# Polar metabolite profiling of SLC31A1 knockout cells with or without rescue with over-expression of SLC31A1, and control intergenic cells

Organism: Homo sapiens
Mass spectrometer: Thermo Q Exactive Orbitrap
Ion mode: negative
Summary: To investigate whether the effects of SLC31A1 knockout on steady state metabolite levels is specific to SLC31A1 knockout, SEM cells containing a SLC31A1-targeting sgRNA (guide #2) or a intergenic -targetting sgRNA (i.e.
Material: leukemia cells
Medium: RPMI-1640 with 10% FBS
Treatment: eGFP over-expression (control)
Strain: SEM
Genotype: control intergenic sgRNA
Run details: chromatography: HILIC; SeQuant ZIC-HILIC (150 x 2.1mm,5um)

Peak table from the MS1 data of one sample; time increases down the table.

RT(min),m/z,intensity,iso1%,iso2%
9.25,166.054,5.7e5,-,-
9.25,244.046,3.8e5,-,-
9.25,379.069,2.6e5,-,-
9.27,337.022,3.1e5,-,-
9.27,322.084,2.9e5,-,-
9.27,80.965,1.4e6,-,-
9.27,171.041,9.0e5,-,-
9.27,249.025,6.0e5,-,-
9.27,125.900,3.6e5,-,-
9.29,313.113,5.4e5,-,-
9.30,321.080,2.5e6,-,-
9.30,165.019,1.3e6,-,-
9.30,245.078,7.2e5,-,-
9.30,121.029,6.0e5,-,-
9.30,125.007,4.6e5,-,-
9.30,145.068,3.6e5,-,-
9.30,233.078,2.9e5,-,-
9.30,576.031,2.8e5,-,-
9.32,478.069,3.3e5,-,-
9.33,127.051,3.6e6,7,-
9.33,215.067,9.7e5,-,-
9.33,292.059,7.8e5,-,-
9.33,141.019,6.8e5,-,-
9.33,190.036,5.0e5,-,-
9.33,146.059,4.0e5,-,-
9.33,698.080,3.4e5,-,-
9.33,182.987,2.9e5,-,-
9.33,199.036,2.6e5,-,-
9.35,218.067,3.2e6,10,-
9.35,252.983,2.0e6,-,-
9.35,372.971,7.1e5,19,-
9.35,215.020,5.4e5,-,-
9.35,157.014,4.9e5,-,-
9.35,224.024,4.7e5,-,-
9.35,787.117,4.6e5,-,-
9.35,294.994,3.5e5,-,-
9.35,109.041,3.3e5,-,-
9.35,190.982,3.3e5,-,-
9.35,86.025,3.0e5,-,-
9.35,349.078,3.0e5,-,-
